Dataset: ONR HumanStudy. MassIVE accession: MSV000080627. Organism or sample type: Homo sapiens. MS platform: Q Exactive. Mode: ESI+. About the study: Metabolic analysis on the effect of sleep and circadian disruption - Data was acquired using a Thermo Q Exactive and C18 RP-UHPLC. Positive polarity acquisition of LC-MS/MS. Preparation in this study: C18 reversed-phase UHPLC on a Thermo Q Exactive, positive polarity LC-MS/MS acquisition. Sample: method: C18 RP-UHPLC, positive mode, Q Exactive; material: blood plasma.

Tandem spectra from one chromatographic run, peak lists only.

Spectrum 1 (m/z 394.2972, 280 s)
#1 85.0284  100
#2 394.3025  62
#3 60.0816  20
#4 93.0707  16
#5 184.0763  14
#6 69.0706  7
#7 81.0704  7
#8 107.0864  7
#9 95.0862  7
#10 121.1021  7
#11 79.0550  6
#12 274.1291  6
#13 67.0550  5
#14 123.1177  4

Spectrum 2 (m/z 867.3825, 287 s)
#1 437.1936  100
#2 453.1799  69
#3 438.1975  24
#4 454.1830  19

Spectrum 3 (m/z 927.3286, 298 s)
#1 616.1769  100
#2 184.0768  54
#3 617.1807  51
#4 146.9842  28
#5 86.0976  28
#6 104.1085  22
#7 557.1613  21
#8 542.3351  13
#9 337.2762  6
#10 483.2572  5
#11 558.1747  4

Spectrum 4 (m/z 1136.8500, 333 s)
#1 146.9818  100
#2 184.0734  49
#3 86.0964  47
#4 625.5280  9
#5 81.0703  5

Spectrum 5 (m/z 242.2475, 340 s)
#1 242.2514  100
#2 84.0808  14
#3 69.0702  14
#4 57.0703  13
#5 83.0856  12
#6 71.0858  10
#7 70.0654  9
#8 97.1022  8
#9 55.0547  8
#10 142.1610  4
#11 81.0707  4
#12 95.0864  4
#13 85.1021  4
#14 224.2401  2
#15 181.1603  2
#16 163.1491  2
#17 186.2233  2
#18 67.0549  1
#19 226.1825  1
#20 56.0503  1
#21 121.1025  1
#22 98.0971  1

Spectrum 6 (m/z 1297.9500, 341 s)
#1 146.9818  100
#2 184.0735  66
#3 86.0964  52
#4 646.5047  7
#5 645.4952  6

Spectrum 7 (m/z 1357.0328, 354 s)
#1 184.0735  100
#2 146.9817  54
#3 86.0965  33
#4 185.0786  5

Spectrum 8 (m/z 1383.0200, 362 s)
#1 184.0734  100
#2 146.9819  82
#3 86.0964  43
#4 621.4950  16
#5 804.5694  5
#6 185.0785  5
#7 81.0704  5
#8 95.0863  4

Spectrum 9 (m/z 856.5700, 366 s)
#1 184.0733  100
#2 146.9819  72
#3 86.0964  62
#4 673.5240  7
#5 185.0787  6
#6 105.0708  4
#7 57.0705  4
#8 549.3701  4
#9 125.0012  4
#10 219.0983  4

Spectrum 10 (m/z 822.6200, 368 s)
#1 184.0734  100
#2 86.0964  19
#3 146.9816  10
#4 185.0769  7
#5 124.9999  4

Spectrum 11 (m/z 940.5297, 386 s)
#1 146.9818  100
#2 86.0964  51
#3 621.4858  19
#4 745.4884  11
#5 622.5013  10
#6 184.0750  4
#7 95.0861  4
#8 804.5602  4

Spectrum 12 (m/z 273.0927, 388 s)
#1 273.0938  100
#2 150.1038  3
#3 145.1031  2
#4 188.2058  2
#5 163.8740  2
#6 130.0781  2
#7 106.0324  2
#8 87.0449  2

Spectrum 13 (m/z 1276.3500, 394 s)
#1 146.9819  100
#2 86.0964  56
#3 299.0669  21
#4 184.0754  12
#5 239.0972  10
#6 167.0569  9
#7 91.0581  8
#8 225.0437  7
#9 1006.0649  7
#10 606.3525  6
#11 552.3221  6
#12 246.1202  6
#13 274.2212  5
#14 222.9624  5
#15 84.0270  5
#16 69.9003  5

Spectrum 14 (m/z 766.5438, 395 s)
#1 184.0734  100
#2 146.9818  32
#3 86.0964  26
#4 124.9999  5
#5 57.0703  4
#6 583.4705  4

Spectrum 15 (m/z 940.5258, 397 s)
#1 146.9818  100
#2 86.0964  50
#3 621.4853  20
#4 622.5004  12
#5 184.0760  10
#6 804.5612  4
#7 91.0551  4
#8 95.0862  4
#9 805.5728  4
#10 71.0735  4

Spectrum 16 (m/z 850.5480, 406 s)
#1 146.9818  100
#2 86.0964  50
#3 184.0733  45
#4 599.5131  7
#5 723.5087  7
#6 782.5762  6
#7 577.5280  6
#8 95.0860  4
#9 71.0862  4

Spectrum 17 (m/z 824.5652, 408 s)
#1 184.0733  100
#2 86.0964  36
#3 146.9818  26
#4 162.9557  12
#5 185.0773  8
#6 125.0013  5

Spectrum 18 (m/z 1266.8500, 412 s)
#1 146.9817  100
#2 86.0964  56
#3 184.0754  16
#4 1220.3010  5
#5 942.0432  5
#6 428.4092  5
#7 930.1275  5
#8 392.4320  5
#9 490.1609  5
#10 91.9295  4

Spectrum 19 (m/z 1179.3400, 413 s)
#1 184.0734  100
#2 146.9817  80
#3 86.0965  53
#4 185.0784  6
#5 71.0860  4

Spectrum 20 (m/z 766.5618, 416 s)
#1 184.0735  100
#2 86.0964  17
#3 146.9818  12
#4 124.9999  5

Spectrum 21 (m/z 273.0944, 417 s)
#1 273.0940  100
#2 273.2213  14
#3 273.1665  14
#4 273.0674  5

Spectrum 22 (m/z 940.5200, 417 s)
#1 146.9818  100
#2 86.0965  65
#3 621.4854  22
#4 622.4993  11
#5 804.5684  11
#6 745.4836  6
#7 806.5771  5
#8 95.0861  5
#9 746.4841  5
#10 81.0706  5
#11 71.0738  5
#12 313.2756  5
#13 184.0756  4

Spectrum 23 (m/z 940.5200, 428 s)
#1 146.9817  100
#2 86.0964  54
#3 621.4835  22
#4 184.0765  11
#5 95.0859  4

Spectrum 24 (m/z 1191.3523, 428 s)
#1 184.0733  100
#2 146.9818  93
#3 86.0963  56

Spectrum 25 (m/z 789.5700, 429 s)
#1 184.0733  100
#2 86.0964  17
#3 146.9817  16
#4 185.0768  12
#5 124.9998  4
#6 186.0775  4

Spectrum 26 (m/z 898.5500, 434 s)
#1 146.9817  100
#2 86.0964  65
#3 184.0760  15
#4 647.5154  15
#5 648.5142  8
#6 95.0860  4
#7 830.5747  4

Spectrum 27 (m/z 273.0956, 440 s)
#1 273.0936  100
#2 60.8964  2
#3 86.0610  2
#4 150.1045  2
#5 226.2797  2
#6 217.2301  2
#7 75.8758  2

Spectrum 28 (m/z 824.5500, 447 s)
#1 184.0735  100
#2 86.0964  31
#3 146.9819  24
#4 162.9555  10
#5 185.0773  9
#6 125.0014  5

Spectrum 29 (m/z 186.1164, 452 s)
#1 101.0597  100
#2 87.0440  81
#3 186.1126  47
#4 119.9753  38
#5 121.9662  32
#6 118.9676  20
#7 116.9518  15
#8 134.9623  13
#9 163.9672  11
#10 123.9646  11
#11 117.9596  10
#12 88.0214  9
#13 144.9841  8
#14 117.9798  7
#15 102.0643  7
#16 88.0482  5
#17 57.0343  5
#18 141.9849  4
#19 135.9718  4
#20 116.9732  4

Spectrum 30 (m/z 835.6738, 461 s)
#1 184.0735  100
#2 86.0964  28
#3 146.9818  18
#4 185.0770  6
#5 652.6041  6
#6 125.0000  5
